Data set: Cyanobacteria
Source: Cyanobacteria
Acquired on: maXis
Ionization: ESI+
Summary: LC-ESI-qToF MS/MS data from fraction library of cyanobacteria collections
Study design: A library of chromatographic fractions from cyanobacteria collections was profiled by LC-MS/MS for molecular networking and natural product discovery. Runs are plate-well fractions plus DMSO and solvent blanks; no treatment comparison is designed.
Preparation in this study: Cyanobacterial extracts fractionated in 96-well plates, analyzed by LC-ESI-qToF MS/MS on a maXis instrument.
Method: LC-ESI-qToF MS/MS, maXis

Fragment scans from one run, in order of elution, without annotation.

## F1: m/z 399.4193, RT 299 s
**LARGE [over 30%]** 296.2939
**MEDIUM [5 to 30%]** 297.2963 / 357.1471
**SMALL [up to 5%]** 143.9211 / 149.1363 / 220.9336 / 298.3012 / 323.1483 / 331.6934 / 358.1464

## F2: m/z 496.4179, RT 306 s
**LARGE [over 30%]** 184.0710
**MEDIUM [5 to 30%]** 104.1039 / 129.0373 / 249.1459 / 340.8627 / 369.0524 / 409.0418 / 465.1737 / 478.3248 / 494.8184

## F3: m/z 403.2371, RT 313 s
**LARGE [over 30%]** 135.0441 / 179.0933 / 214.1697 / 314.9286 / 327.1928 / 331.1531 / 381.3522 / 393.7910 / 394.3006 / 401.2617

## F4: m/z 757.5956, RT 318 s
**LARGE [over 30%]** 205.0848 / 272.1324 / 279.1865 / 316.9262 / 323.2531 / 413.2448 / 432.0513 / 472.2895 / 704.8917 / 754.9348

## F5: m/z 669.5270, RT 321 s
**LARGE [over 30%]** 109.1017 / 183.1447 / 243.1238 / 380.1933 / 439.0612 / 476.2282 / 483.7491 / 554.0747 / 595.2578 / 599.1631

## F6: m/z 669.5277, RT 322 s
**LARGE [over 30%]** 120.9870 / 169.1900 / 294.9438 / 303.1272 / 337.1120 / 509.7422 / 535.9324 / 582.4983 / 602.1765 / 637.2178

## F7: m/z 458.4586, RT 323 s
**LARGE [over 30%]** 173.1320 / 257.2207 / 279.8979 / 304.0464 / 357.2336 / 371.1609 / 410.9372 / 417.7751 / 424.5218 / 455.2388

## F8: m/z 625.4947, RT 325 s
**LARGE [over 30%]** 130.0809 / 184.0626 / 259.1140 / 271.1440 / 414.4509 / 424.8914 / 470.8284 / 493.1262 / 522.2333 / 569.3945

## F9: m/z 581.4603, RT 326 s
**LARGE [over 30%]** 131.0816 / 156.0798 / 186.0842 / 292.2135 / 313.2101 / 336.2294 / 368.2638 / 499.3731 / 563.8337 / 579.5739

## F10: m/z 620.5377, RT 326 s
**LARGE [over 30%]** 277.2248 / 300.9078 / 309.1835 / 355.1536 / 419.1724 / 555.1068 / 579.3152 / 603.4319 / 617.0861 / 617.3530

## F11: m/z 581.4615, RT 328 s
**LARGE [over 30%]** 185.0487 / 185.0784 / 243.1192 / 263.1291 / 287.1507 / 347.1621 / 357.3019 / 373.1838 / 459.3273 / 572.2147

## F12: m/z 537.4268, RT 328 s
**LARGE [over 30%]** 186.0897 / 235.1325 / 236.1406 / 271.0600 / 302.8996 / 420.8242 / 430.1548 / 519.6086 / 535.3262 / 535.4045

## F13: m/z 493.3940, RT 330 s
**LARGE [over 30%]** 98.9816 / 167.0950 / 278.8438 / 365.1461 / 400.1891 / 426.1764 / 429.3044 / 436.6920 / 490.2985 / 490.3725

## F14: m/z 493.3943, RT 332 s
**LARGE [over 30%]** 142.9355 / 143.0497 / 243.1220 / 269.1595 / 349.2116 / 408.8266 / 424.1372 / 424.9286 / 442.1961 / 491.2690

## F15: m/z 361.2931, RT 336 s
**LARGE [over 30%]** 134.9212 / 188.9182 / 226.9443 / 227.1422 / 321.1846 / 330.7598 / 346.1985 / 359.1250 / 359.2118 / 359.2559

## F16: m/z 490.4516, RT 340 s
**LARGE [over 30%]** 365.1481 / 383.1579 / 401.1719 / 406.1736 / 407.1691 / 419.1725 / 420.1802 / 442.1919 / 443.1985 / 467.1828

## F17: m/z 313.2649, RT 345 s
**LARGE [over 30%]** 311.1957
**MEDIUM [5 to 30%]** 144.9077 / 161.0919 / 163.1037 / 217.1179 / 227.1844 / 235.0990 / 237.0774 / 263.1535 / 290.0778

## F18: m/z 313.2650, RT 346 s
**LARGE [over 30%]** 235.1281 / 281.0854 / 311.2031
**MEDIUM [5 to 30%]** 99.9882 / 105.0300 / 207.1801 / 243.9226 / 273.0789 / 291.0888 / 295.1946

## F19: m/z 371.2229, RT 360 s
**LARGE [over 30%]** 369.2419
**MEDIUM [5 to 30%]** 149.1352 / 186.9404 / 229.0660 / 313.2139 / 314.0773 / 327.1947 / 329.1948 / 341.1776 / 346.2113

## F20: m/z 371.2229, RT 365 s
**LARGE [over 30%]** 151.0783 / 185.0268 / 200.1191 / 214.9152 / 232.9251 / 269.1823 / 317.2485 / 327.2043 / 331.1941 / 369.2885

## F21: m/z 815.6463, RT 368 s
**LARGE [over 30%]** 325.1878 / 477.1367 / 617.5058 / 637.3046 / 664.8251 / 727.2623 / 740.3150 / 741.8681 / 779.9293 / 794.8391

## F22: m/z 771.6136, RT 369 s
**LARGE [over 30%]** 191.1018 / 345.2208 / 383.7801 / 440.9362 / 459.2845 / 542.3246 / 631.6457 / 651.5818 / 689.0829 / 768.5044

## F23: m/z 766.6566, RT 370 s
**LARGE [over 30%]** 184.0718 / 215.1429 / 247.2062 / 275.0488 / 350.2799 / 459.3058 / 515.2582 / 549.2659 / 583.8986 / 646.1728

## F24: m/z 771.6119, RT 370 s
**LARGE [over 30%]** 169.9913 / 361.1039 / 370.9227 / 412.7028 / 439.2036 / 481.3411 / 494.2896 / 648.8060 / 669.2766 / 691.7601

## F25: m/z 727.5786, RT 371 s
**LARGE [over 30%]** 158.9621 / 162.9359 / 163.1087 / 305.1862 / 375.2008 / 395.6797 / 432.0801 / 628.7531 / 641.3425 / 696.4841

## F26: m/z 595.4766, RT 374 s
**LARGE [over 30%]** 172.0057 / 287.1966 / 307.1854 / 311.1183 / 314.2212 / 329.2117 / 347.1845 / 455.0554 / 469.2415 / 485.2265

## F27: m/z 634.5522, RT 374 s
**LARGE [over 30%]** 133.0853 / 165.0922 / 226.9469 / 269.1468 / 298.1871 / 491.2800 / 538.3514 / 617.4114 / 617.4469 / 623.1921

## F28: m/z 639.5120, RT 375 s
**LARGE [over 30%]** 169.0897 / 171.0673 / 313.2807 / 474.5023 / 542.6539 / 553.2987 / 564.4957 / 570.3359 / 603.8401 / 630.7610

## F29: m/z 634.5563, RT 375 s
**LARGE [over 30%]** 165.1228 / 226.9475 / 247.2051 / 313.2349 / 389.1674 / 462.1980 / 593.2653 / 617.4212 / 618.4316 / 632.9621

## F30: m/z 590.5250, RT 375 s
**LARGE [over 30%]** 115.0213 / 147.0790 / 195.0534 / 211.1337 / 302.2489 / 313.2131 / 411.1723 / 417.1622 / 447.2588 / 491.3326

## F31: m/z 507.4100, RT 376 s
**LARGE [over 30%]** 186.0816 / 188.0769 / 217.1121 / 409.0687 / 432.9125 / 433.1941 / 470.1170 / 492.2747 / 505.0151 / 505.4132

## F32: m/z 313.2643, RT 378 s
**LARGE [over 30%]** 310.9043 / 311.2000
**MEDIUM [5 to 30%]** 96.0205 / 133.0647 / 217.1620 / 235.1571 / 251.1268 / 255.2115 / 273.1611 / 278.1370

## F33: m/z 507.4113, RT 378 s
**LARGE [over 30%]** 157.0486 / 265.1849 / 281.1488 / 288.0411 / 289.9186 / 371.1586 / 431.2661 / 464.7131 / 468.9226 / 469.3062

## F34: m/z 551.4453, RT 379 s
**LARGE [over 30%]** 171.0621 / 186.0870 / 465.2499
**MEDIUM [5 to 30%]** 155.0679 / 157.1059 / 215.0800 / 259.1178 / 274.1454 / 362.9861 / 499.0488

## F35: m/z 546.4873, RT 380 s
**LARGE [over 30%]** 104.8904 / 119.0732 / 240.9540 / 243.1026 / 257.0491 / 273.2202 / 287.1365 / 517.7867 / 529.3692 / 537.2390

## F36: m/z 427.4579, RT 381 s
**LARGE [over 30%]** 324.3252 / 325.3279
**MEDIUM [5 to 30%]** 313.2164 / 323.6898 / 361.1191
**SMALL [up to 5%]** 177.1248 / 282.9098 / 314.2148 / 346.8988 / 351.2528

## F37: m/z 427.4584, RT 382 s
**LARGE [over 30%]** 324.3266
**MEDIUM [5 to 30%]** 325.3264 / 326.3302
**SMALL [up to 5%]** 323.9907 / 326.3808 / 425.2654

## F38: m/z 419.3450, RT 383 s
**LARGE [over 30%]** 142.0567 / 153.0589 / 155.0795 / 293.1289 / 329.7004 / 353.1740 / 371.6669 / 376.2156 / 379.1549 / 417.2738

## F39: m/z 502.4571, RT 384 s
**LARGE [over 30%]** 177.1143 / 213.1685 / 247.2032 / 288.9231 / 359.1998 / 379.1658 / 380.1592 / 381.1920 / 485.3507 / 486.3512

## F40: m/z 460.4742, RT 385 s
**LARGE [over 30%]** 125.9336 / 144.1000 / 148.1257 / 206.9985 / 218.0745 / 236.1453 / 249.0240 / 367.1682 / 438.2362 / 441.3195

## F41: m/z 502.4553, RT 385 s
**LARGE [over 30%]** 121.0770 / 177.1193 / 185.0809 / 291.2339 / 325.2308 / 379.1607 / 397.1647 / 484.2310 / 485.3435 / 500.3203

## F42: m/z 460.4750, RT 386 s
**LARGE [over 30%]** 215.0886 / 236.1431 / 243.1196 / 315.1756 / 318.2840 / 337.1608 / 377.1931 / 395.0855 / 413.7621 / 441.3371

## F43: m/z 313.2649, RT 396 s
**LARGE [over 30%]** 135.1265 / 297.2173 / 311.1964
**MEDIUM [5 to 30%]** 125.0994 / 130.9080 / 158.9665 / 172.1877 / 232.0596 / 260.1329 / 273.3275

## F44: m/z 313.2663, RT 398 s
**LARGE [over 30%]** 129.1245 / 257.1693 / 269.1390 / 273.1862 / 311.1959 / 311.2573
**MEDIUM [5 to 30%]** 171.1213 / 187.0866 / 257.2267 / 280.2272

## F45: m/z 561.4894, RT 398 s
**LARGE [over 30%]** 177.1109 / 265.1383 / 280.1506 / 280.9106 / 281.1274 / 381.1943 / 460.0380 / 465.8657 / 493.2044 / 510.2677

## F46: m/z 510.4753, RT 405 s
**LARGE [over 30%]** 104.1059 / 184.0730 / 323.9251 / 507.3306 / 508.3361 / 510.4778
**MEDIUM [5 to 30%]** 209.0215 / 385.1329 / 442.9012 / 448.3288

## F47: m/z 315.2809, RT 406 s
**LARGE [over 30%]** 313.2117
**MEDIUM [5 to 30%]** 151.1562 / 152.9476 / 211.2110 / 212.9789 / 217.1963 / 266.2543 / 284.3333 / 295.1900 / 313.1766

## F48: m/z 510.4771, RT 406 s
**LARGE [over 30%]** 104.1056 / 125.0049 / 173.1344 / 184.0702 / 380.1700 / 477.3747 / 495.2576 / 501.3220 / 507.3234 / 508.3266

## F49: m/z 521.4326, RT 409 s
**LARGE [over 30%]** 127.0344 / 135.0849 / 217.1140 / 223.0658 / 353.3282 / 402.7360 / 429.8064 / 447.3134 / 518.3995 / 519.4375

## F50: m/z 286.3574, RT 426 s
**LARGE [over 30%]** 284.3326
**MEDIUM [5 to 30%]** 86.0514 / 117.0252 / 121.1054 / 139.8566 / 162.9813 / 195.1418 / 210.0530 / 268.2957 / 271.1051

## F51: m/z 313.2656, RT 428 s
**LARGE [over 30%]** 311.1993
**MEDIUM [5 to 30%]** 109.1099 / 137.1351 / 174.9381 / 190.0518 / 241.1596 / 252.9804 / 268.7639 / 276.6940 / 284.1655

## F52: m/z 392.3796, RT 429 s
**LARGE [over 30%]** 186.9778 / 271.2458 / 277.2504 / 313.2130 / 314.2101 / 315.2227 / 343.3042 / 365.7311 / 389.2587 / 390.2670

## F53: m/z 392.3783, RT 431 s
**LARGE [over 30%]** 140.1484 / 163.1488 / 261.2191 / 269.2371 / 307.1562 / 315.2240 / 317.2937 / 327.2321 / 372.2987 / 390.1873

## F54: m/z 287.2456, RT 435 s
**LARGE [over 30%]** 151.1585 / 183.1228 / 185.9993 / 196.1102 / 201.1304 / 251.1382 / 265.1383 / 268.2941 / 285.2891 / 285.3350

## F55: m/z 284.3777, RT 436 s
**LARGE [over 30%]** 127.1488 / 175.8921 / 200.0960 / 207.0924 / 207.2156 / 246.1550 / 248.1574 / 265.1902 / 269.2859 / 282.8250

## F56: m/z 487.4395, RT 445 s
**LARGE [over 30%]** 142.9382 / 187.1551 / 210.9974 / 221.1415 / 262.1886 / 293.1391 / 347.2653 / 378.0661 / 447.2472 / 485.2882

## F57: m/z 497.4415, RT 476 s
**LARGE [over 30%]** 158.9595 / 200.9702 / 226.9475 / 475.3258 / 479.3467 / 494.5672 / 495.2940 / 495.3430 / 495.5746
**MEDIUM [5 to 30%]** 482.1140

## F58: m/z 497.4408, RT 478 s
**LARGE [over 30%]** 173.0747 / 494.5609 / 495.3415 / 495.5687
**MEDIUM [5 to 30%]** 248.0047 / 313.7034 / 329.7436 / 416.2114 / 455.3085 / 457.7826

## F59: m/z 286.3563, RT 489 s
**LARGE [over 30%]** 123.1182 / 136.1263 / 151.1106 / 175.1459 / 215.0326 / 220.9353 / 222.1231 / 267.1366 / 284.2921 / 284.3303

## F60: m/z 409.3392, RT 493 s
**LARGE [over 30%]** 163.1472 / 195.1212 / 254.9067 / 282.9037 / 292.9052 / 295.1984 / 316.7852 / 366.1862 / 393.3249 / 394.3112

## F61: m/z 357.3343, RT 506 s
**LARGE [over 30%]** 157.0933 / 189.1601 / 196.1165 / 219.1547 / 288.9258 / 318.7108 / 322.2699 / 327.2477 / 339.3090 / 355.2640

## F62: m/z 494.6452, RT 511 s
**LARGE [over 30%]** 226.9491 / 293.0445 / 350.8914 / 353.1953 / 355.2366 / 369.7284 / 377.2163 / 387.2151 / 397.2137 / 486.2574

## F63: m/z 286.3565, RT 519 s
**LARGE [over 30%]** 105.0678 / 135.0808 / 146.8763 / 152.8619 / 216.9184 / 220.9347 / 226.1296 / 228.1962 / 283.1943 / 284.2943

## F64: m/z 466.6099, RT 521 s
**LARGE [over 30%]** 144.9315 / 189.1590 / 244.2955 / 294.1182 / 302.1761 / 317.2451 / 328.9924 / 336.7331 / 371.2256 / 411.9270

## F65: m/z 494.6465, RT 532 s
**LARGE [over 30%]** 152.1537 / 226.9521 / 240.2649 / 242.2846 / 261.1453 / 353.6504 / 356.9063 / 399.3450 / 429.3229 / 473.2273

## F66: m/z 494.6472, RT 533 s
**LARGE [over 30%]** 149.9550 / 247.1651 / 357.9225 / 371.2136 / 382.1555 / 397.2404 / 419.2704 / 454.2439 / 469.7837 / 478.3108

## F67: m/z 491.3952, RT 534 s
**LARGE [over 30%]** 139.1116 / 151.1075 / 157.0981 / 228.9180 / 288.9200 / 301.2112 / 433.1972 / 488.5495 / 489.3680 / 489.8260

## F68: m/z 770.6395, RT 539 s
**LARGE [over 30%]** 640.4709 / 681.5048 / 736.4823 / 753.4830
**MEDIUM [5 to 30%]** 226.9539 / 580.4526 / 581.4634 / 622.4697 / 735.4686 / 752.6119

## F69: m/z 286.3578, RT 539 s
**LARGE [over 30%]** 284.2948
**MEDIUM [5 to 30%]** 84.8704 / 123.1133 / 127.1447 / 130.1240 / 131.0906 / 226.0935 / 240.1665 / 263.0498 / 269.1887

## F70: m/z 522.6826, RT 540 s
**LARGE [over 30%]** 192.9410 / 206.1518 / 270.3196 / 271.2398 / 369.2494 / 385.1688 / 414.3698 / 437.2078 / 480.3529 / 503.1286

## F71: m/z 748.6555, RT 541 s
**LARGE [over 30%]** 149.0556 / 293.2094 / 310.2380 / 730.5208
**MEDIUM [5 to 30%]** 274.2182 / 294.2151 / 328.2487 / 346.2589 / 441.2565 / 731.5188

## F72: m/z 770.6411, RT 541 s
**LARGE [over 30%]** 580.4540 / 622.4626 / 679.4804 / 681.5012 / 682.5078 / 753.4918 / 754.4942
**MEDIUM [5 to 30%]** 562.4446 / 581.4564 / 640.4705

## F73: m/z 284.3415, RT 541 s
**LARGE [over 30%]** 100.0734 / 123.9758 / 127.1109 / 129.8493 / 139.1078 / 151.1465 / 156.0222 / 173.1324 / 213.0401 / 244.2109

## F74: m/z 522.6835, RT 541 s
**LARGE [over 30%]** 135.1128 / 158.9567 / 220.9372 / 270.3094 / 288.9207 / 455.1388 / 481.4186 / 486.1678 / 492.1714 / 503.8423

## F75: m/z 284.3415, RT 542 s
**LARGE [over 30%]** 107.0822 / 127.1489 / 145.0988 / 159.1247 / 170.1102 / 187.0077 / 215.1189 / 224.2088 / 273.2159 / 281.2661

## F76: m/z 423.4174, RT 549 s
**LARGE [over 30%]** 145.1085 / 213.1591 / 240.1322 / 288.9188 / 303.1966 / 303.8970 / 350.3348 / 385.2423 / 421.2323 / 421.3524

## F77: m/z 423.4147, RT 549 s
**LARGE [over 30%]** 95.0474 / 95.0842 / 119.0812 / 151.0800 / 197.0921 / 220.9353 / 236.7575 / 288.9193 / 357.1471 / 403.7305

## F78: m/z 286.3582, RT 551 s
**LARGE [over 30%]** 95.0727 / 132.0170 / 160.1253 / 189.1391 / 195.2194 / 201.0938 / 202.1704 / 220.9374 / 223.0629 / 284.3015

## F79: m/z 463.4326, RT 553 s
**LARGE [over 30%]** 125.1350 / 148.8600 / 162.1057 / 201.1275 / 213.0804 / 242.2831 / 268.8778 / 367.3409 / 419.9941 / 461.0671

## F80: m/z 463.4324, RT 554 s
**LARGE [over 30%]** 158.9636 / 168.0654 / 242.2842 / 249.1296 / 311.1653 / 328.2112 / 347.1451 / 398.3301 / 403.2624 / 461.2941

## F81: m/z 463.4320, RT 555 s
**LARGE [over 30%]** 142.9373 / 228.9474 / 255.0131 / 256.1011 / 295.1964 / 327.9306 / 430.2808 / 445.3666 / 446.4130 / 461.3094

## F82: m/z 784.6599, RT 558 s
**LARGE [over 30%]** 594.4727 / 654.4950 / 694.5034 / 695.5202 / 696.5142 / 711.5075 / 749.4932 / 750.4953 / 767.4998 / 768.4963

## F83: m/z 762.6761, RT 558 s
**LARGE [over 30%]** 149.0536 / 293.2108 / 310.2363 / 328.2480 / 744.5342
**MEDIUM [5 to 30%]** 158.9641 / 264.2320 / 294.2142 / 346.2565 / 745.5384

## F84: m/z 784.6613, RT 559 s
**LARGE [over 30%]** 594.4664 / 636.4794 / 695.5161 / 749.4940 / 750.5002 / 767.5013
**MEDIUM [5 to 30%]** 654.4933 / 693.4989 / 696.5222 / 768.5007

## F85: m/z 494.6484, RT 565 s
**LARGE [over 30%]** 133.0619 / 243.2881 / 270.3193 / 285.3578 / 313.2164 / 351.2481 / 380.2680 / 381.2803 / 413.7011 / 475.4117

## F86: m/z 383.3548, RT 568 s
**LARGE [over 30%]** 100.0754 / 127.1490 / 130.0853 / 141.9709 / 157.0930 / 168.0918 / 250.1052 / 275.9764 / 319.3321 / 381.2853

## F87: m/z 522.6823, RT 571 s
**LARGE [over 30%]** 186.1220 / 270.3165 / 389.1551 / 406.2794 / 426.8586 / 479.3004 / 483.1806 / 498.3592 / 518.8420 / 520.5834

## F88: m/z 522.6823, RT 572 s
**LARGE [over 30%]** 102.0522 / 175.0173 / 179.1246 / 184.8972 / 195.0503 / 394.9196 / 443.5011 / 481.2532 / 486.7917 / 500.2935

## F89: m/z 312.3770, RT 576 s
**LARGE [over 30%]** 106.9507 / 133.1034 / 183.8807 / 235.1322 / 251.1325 / 283.7368 / 303.7379 / 310.1251 / 310.3069 / 312.3737

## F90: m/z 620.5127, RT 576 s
**LARGE [over 30%]** 160.1333 / 191.1153 / 226.9481 / 267.0705 / 336.7729 / 356.3242 / 398.7929 / 617.3868 / 617.8666 / 618.3712

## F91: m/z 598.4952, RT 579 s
**LARGE [over 30%]** 189.1666 / 243.1545 / 254.1370 / 294.9336 / 358.2646 / 362.9253 / 595.3810 / 595.9072 / 596.4070 / 596.5298

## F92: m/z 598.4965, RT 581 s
**LARGE [over 30%]** 123.1175 / 293.9911 / 464.3656 / 584.4932 / 595.3719 / 595.3909 / 595.6115 / 596.3828 / 596.5297 / 596.9191

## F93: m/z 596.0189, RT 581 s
**LARGE [over 30%]** 117.0876 / 153.0559 / 227.1716 / 254.1560 / 288.2392 / 300.2341 / 346.7791 / 370.2780 / 389.8690 / 475.4895

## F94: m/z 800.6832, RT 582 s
**LARGE [over 30%]** 226.9495 / 624.5156 / 625.5198 / 798.5385 / 798.6292
**MEDIUM [5 to 30%]** 335.1891 / 337.0936 / 413.3041 / 736.4341 / 782.5350

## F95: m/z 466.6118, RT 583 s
**LARGE [over 30%]** 133.0848 / 151.0021 / 214.2541 / 242.2090 / 242.2834 / 399.2772 / 434.4068 / 463.3482 / 463.3865 / 464.3670

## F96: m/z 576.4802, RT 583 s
**LARGE [over 30%]** 144.0723 / 243.1390 / 311.2470 / 489.3144 / 509.6119 / 540.3782 / 543.2873 / 548.3551 / 573.3928 / 574.8983

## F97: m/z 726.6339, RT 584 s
**LARGE [over 30%]** 550.4860 / 551.4796
**MEDIUM [5 to 30%]** 184.0666 / 327.2322 / 329.2585 / 436.2878 / 447.1034 / 448.9442 / 685.4358 / 724.5015

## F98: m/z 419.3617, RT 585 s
**LARGE [over 30%]** 133.1033 / 135.0782 / 135.1190 / 158.9969 / 177.1668 / 243.2137 / 288.1989 / 344.8772 / 389.7477 / 417.3367

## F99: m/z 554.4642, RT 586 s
**LARGE [over 30%]** 158.9690 / 160.9523 / 226.9555 / 303.2621 / 484.3785 / 484.4135 / 531.6973 / 535.2780 / 536.5679 / 551.0422

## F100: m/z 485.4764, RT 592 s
**LARGE [over 30%]** 235.1774 / 482.3767 / 482.8162 / 483.3804
**MEDIUM [5 to 30%]** 142.9565 / 177.1162 / 280.8951 / 283.1129 / 414.8630 / 449.3909
